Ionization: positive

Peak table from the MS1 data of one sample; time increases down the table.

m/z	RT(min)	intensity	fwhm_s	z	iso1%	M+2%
213.983	1.87	3.1e1	6	-	-	-
275.566	1.87	1.9e1	3	-	-	-
357.069	1.87	1.3e1	3	-	-	-
119.053	1.88	6.4e1	6	-	-	-
130.053	1.88	6.3e1	5	-	-	-
538.134	1.88	5.5e1	3	-	-	-
245.061	1.88	1.8e1	2	-	-	-
269.573	1.88	1.8e1	2	-	-	-
290.985	1.89	3.3e1	3	-	-	-
217.954	1.89	1.8e1	4	-	-	-
124.046	1.89	1.1e1	5	-	-	-
328.160	1.89	2.2e1	4	-	-	-
279.102	1.89	1.7e1	4	-	-	-
170.049	1.91	4.4e1	5	-	-	-
189.127	1.93	3.9e1	4	-	-	-
169.017	1.93	3.1e1	10	-	-	-
158.967	1.94	2.6e1	5	-	-	-
155.006	1.94	1.4e1	8	-	-	-
349.068	1.95	5.0e1	4	-	-	-
462.258	1.95	4.4e1	4	-	-	-
260.168	1.96	5.7e1	8	-	-	-
334.167	1.96	1.1e1	6	-	-	-
121.068	1.97	2.2e1	4	-	-	-
247.136	1.98	4.5e1	7	-	-	-
241.162	1.98	4.3e1	4	-	-	-
306.165	1.98	1.6e1	5	-	-	-
113.964	1.99	3.5e1	9	-	-	-
141.960	2.00	4.9e1	6	-	-	-
613.175	2.00	1.3e1	4	-	-	-
116.074	2.02	4.6e1	6	-	-	-
781.342	2.02	2.1e1	4	-	-	-
385.260	2.03	3.3e1	4	-	-	-
193.133	2.04	2.3e1	5	-	-	-
544.162	2.05	1.6e1	4	-	-	-
269.109	2.07	1.8e1	3	-	-	-
317.187	2.07	1.5e1	4	-	-	-
130.971	2.09	3.0e1	13	-	-	-
143.121	2.09	1.3e1	4	-	-	-
246.148	2.11	2.9e1	3	-	-	-
288.211	2.11	2.3e1	4	-	-	-
155.007	2.13	1.9e1	14	-	-	-
322.093	2.13	1.2e1	4	-	-	-
166.090	2.15	1.9e1	3	-	-	-
203.142	2.16	4.5e1	2	-	-	-
123.047	2.16	1.7e1	5	-	-	-
478.118	2.16	5.1e1	6	-	-	-
114.975	2.17	1.1e1	8	-	-	-
366.136	2.18	2.0e1	3	-	-	-
568.143	2.20	6.5e1	4	-	-	-
259.080	2.20	1.2e1	5	-	-	-
158.965	2.21	4.2e1	11	-	-	-
130.048	2.21	1.2e1	3	-	-	-
269.116	2.22	3.7e1	4	-	-	-
128.955	2.22	2.3e1	14	-	-	-
299.081	2.22	2.0e1	6	-	-	-
345.217	2.25	1.4e1	3	-	-	-
160.080	2.26	5.8e1	3	-	-	-
296.130	2.26	3.9e1	4	-	-	-
351.113	2.27	4.6e1	4	-	-	-
323.071	2.27	3.1e1	4	-	-	-
209.045	2.27	2.4e1	3	-	-	-
151.097	2.27	1.6e1	3	-	-	-
335.139	2.27	3.3e1	5	-	-	-
121.031	2.27	1.5e1	3	-	-	-
253.127	2.28	2.6e1	3	-	-	-
193.101	2.28	1.3e1	3	-	-	-
109.029	2.29	1.4e1	2	-	-	-
111.018	2.29	1.3e1	10	-	-	-
539.139	2.30	2.5e1	3	-	-	-
356.024	2.30	1.7e1	5	-	-	-
147.082	2.30	1.4e1	6	-	-	-
581.219	2.31	1.1e1	4	-	-	-
324.092	2.32	1.1e1	5	-	-	-
286.147	2.33	3.6e1	5	-	-	-
297.108	2.35	2.5e1	3	-	-	-
158.966	2.36	4.7e1	9	-	-	-
111.018	2.36	1.2e1	4	-	-	-
271.079	2.37	4.6e1	4	-	-	-
314.185	2.37	3.9e1	3	-	-	-
120.085	2.37	1.8e1	10	-	-	-
143.957	2.39	1.1e1	5	-	-	-
179.051	2.40	4.3e1	5	-	-	-
130.969	2.40	2.6e1	12	-	-	-
423.152	2.41	1.2e1	5	-	-	-
328.201	2.42	4.2e1	4	-	-	-
121.085	2.42	2.2e1	5	-	-	-
186.959	2.42	1.6e1	6	-	-	-
102.094	2.43	1.9e1	12	-	-	-
517.130	2.43	1.5e1	3	-	-	-
375.203	2.44	2.2e1	5	-	-	-
201.128	2.44	1.5e1	5	-	-	-
187.065	2.45	3.0e1	4	-	-	-
138.060	2.45	1.8e1	3	-	-	-
111.023	2.46	1.3e1	4	-	-	-
201.016	2.49	1.1e1	4	-	-	-
116.072	2.49	2.7e1	3	-	-	-
288.204	2.49	2.5e1	4	-	-	-
130.968	2.52	2.4e1	2	-	-	-
103.055	2.54	3.9e1	3	-	-	-
452.175	2.55	4.6e1	12	-	-	-
149.064	2.55	4.8e1	4	-	-	-
276.159	2.55	1.9e1	3	-	-	-
188.044	2.56	3.2e1	3	-	-	-
158.965	2.57	4.7e1	15	-	-	-
102.091	2.57	1.8e1	3	-	-	-
111.021	2.57	1.7e1	7	-	-	-
746.380	2.58	1.9e1	6	-	-	-
344.091	2.59	5.2e1	3	-	-	-
348.180	2.59	3.2e1	2	-	-	-
195.123	2.59	2.1e1	3	-	-	-
745.389	2.60	5.7e1	5	-	-	-
338.109	2.60	4.7e1	6	-	-	-
114.978	2.60	1.3e1	3	-	-	-
128.955	2.60	3.1e1	29	-	-	-
143.120	2.60	1.3e1	5	-	-	-
375.198	2.61	3.0e1	6	-	-	-
398.158	2.61	2.3e1	3	-	-	-
290.173	2.62	2.2e1	4	-	-	-
200.143	2.63	3.3e1	2	-	-	-
182.972	2.63	1.3e1	4	-	-	-
370.009	2.64	4.8e1	3	-	-	-
169.055	2.64	3.0e1	2	-	-	-
390.194	2.64	2.5e1	4	-	-	-
102.094	2.64	2.1e1	4	-	-	-
249.130	2.65	5.6e1	3	-	-	-
261.051	2.65	5.3e1	4	-	-	-
371.010	2.65	2.3e1	3	-	-	-
195.127	2.66	4.1e1	3	-	-	-
128.951	2.66	1.8e1	5	-	-	-
165.060	2.67	4.5e1	4	-	-	-
165.055	2.68	3.6e1	4	-	-	-
233.153	2.70	4.0e1	3	-	-	-
221.127	2.71	6.5e1	3	-	-	-
155.006	2.71	2.3e1	4	-	-	-
422.167	2.71	5.8e1	4	-	-	-
173.131	2.72	3.8e1	4	-	-	-
132.103	2.72	1.9e1	6	-	-	-
113.967	2.73	5.4e1	43	-	-	-
201.128	2.73	3.4e1	2	-	-	-
158.080	2.73	1.4e1	7	-	-	-
111.019	2.74	1.7e1	12	-	-	-
171.036	2.75	1.2e1	4	-	-	-
405.163	2.76	2.7e1	3	-	-	-
516.238	2.77	5.0e1	5	1	26	-
422.161	2.77	4.1e1	3	-	-	-
158.084	2.77	2.3e1	4	-	-	-
158.006	2.77	1.6e1	5	-	-	-
375.203	2.84	2.2e1	4	-	-	-
189.126	2.87	5.2e1	2	-	-	-
816.409	2.87	2.3e1	5	-	-	-
182.970	2.87	1.4e1	5	-	-	-
288.195	2.88	1.9e1	4	-	-	-
360.218	2.89	4.9e1	3	-	-	-
363.161	2.89	3.2e1	4	-	-	-
379.143	2.90	2.0e1	3	-	-	-
247.131	2.91	3.9e1	3	-	-	-
128.952	2.91	2.3e1	9	-	-	-
135.106	2.93	5.3e1	3	-	-	-
342.215	2.93	5.0e1	4	-	-	-
130.971	2.93	2.5e1	10	-	-	-
213.163	2.94	1.8e1	5	-	-	-
318.159	2.94	1.7e1	3	-	-	-
332.219	2.95	4.0e1	2	-	-	-
111.021	2.98	1.9e1	17	-	-	-
326.209	2.98	1.4e1	4	-	-	-
110.020	2.99	1.2e1	7	-	-	-
146.059	3.00	1.9e1	3	-	-	-
130.969	3.01	2.3e1	7	-	-	-
115.966	3.01	1.1e1	13	-	-	-
298.101	3.03	4.7e1	3	-	-	-
111.984	3.04	1.2e1	4	-	-	-
302.212	3.04	4.4e1	2	-	-	-
128.955	3.05	3.0e1	25	-	-	-
185.986	3.08	1.1e1	6	-	-	-
147.050	3.09	1.5e1	2	-	-	-
348.178	3.11	2.3e1	4	-	-	-
307.111	3.12	1.2e1	4	-	-	-
516.237	3.12	1.1e1	4	-	-	-
113.966	3.13	5.7e1	45	-	-	-
320.197	3.13	2.3e1	5	-	-	-
389.211	3.13	2.1e1	4	-	-	-
102.092	3.13	2.1e1	21	-	-	-
116.071	3.13	1.4e1	8	-	-	-
186.958	3.14	1.5e1	8	-	-	-
155.003	3.15	2.9e1	6	-	-	-
288.196	3.16	3.9e1	3	-	-	-
158.003	3.16	1.8e1	4	-	-	-
416.261	3.16	1.4e1	3	-	-	-
146.064	3.19	5.6e1	3	-	-	-
142.972	3.19	1.1e1	2	-	-	-
130.067	3.20	1.6e1	3	-	-	-
111.018	3.20	1.6e1	3	-	-	-
391.210	3.20	1.2e1	3	-	-	-
192.068	3.20	2.4e1	4	-	-	-
483.053	3.21	5.3e1	4	-	-	-
335.082	3.21	1.5e1	3	-	-	-
249.082	3.22	5.4e1	4	-	-	-
442.025	3.22	2.5e1	2	-	-	-
165.057	3.22	2.1e1	4	-	-	-
113.061	3.22	1.3e1	2	-	-	-
